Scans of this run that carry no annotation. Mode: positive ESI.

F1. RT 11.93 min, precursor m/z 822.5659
| Mass | Rel. Int. |
| :-: | :-: |
| 822.5674 | 999 |
| 226.9568 | 97 |
| 90.9787 | 69 |
| 265.9570 | 43 |
| 158.9674 | 41 |
| 129.9884 | 36 |
| 216.9277 | 36 |
| 218.9218 | 35 |

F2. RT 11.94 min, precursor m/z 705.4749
| Mass | Rel. Int. |
| :-: | :-: |
| 705.4760 | 999 |
| 226.9531 | 869 |
| 687.4693 | 502 |
| 158.9652 | 495 |
| 686.8000 | 407 |
| 687.1318 | 352 |
| 265.9649 | 292 |
| 216.9199 | 277 |
| 387.3427 | 255 |
| 200.9612 | 242 |
| 355.0691 | 230 |
| 129.9865 | 222 |
| 362.9276 | 220 |

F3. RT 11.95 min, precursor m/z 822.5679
| Mass | Rel. Int. |
| :-: | :-: |
| 822.5683 | 999 |
| 226.9507 | 134 |
| 216.9233 | 65 |
| 265.9611 | 62 |
| 352.8991 | 39 |
| 158.9666 | 36 |
| 783.5386 | 32 |

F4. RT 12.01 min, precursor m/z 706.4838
| Mass | Rel. Int. |
| :-: | :-: |
| 706.4826 | 999 |
| 226.9545 | 61 |
| 216.9224 | 31 |
| 243.9396 | 16 |
| 200.9579 | 16 |
| 218.9198 | 15 |
| 90.9767 | 14 |
| 355.0744 | 12 |
| 686.8003 | 11 |

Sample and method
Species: Homo sapiens
Instrument: maXis
Material: vaginal swab
Clinical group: pregnant
Treatment: after probiotic supplement
Method: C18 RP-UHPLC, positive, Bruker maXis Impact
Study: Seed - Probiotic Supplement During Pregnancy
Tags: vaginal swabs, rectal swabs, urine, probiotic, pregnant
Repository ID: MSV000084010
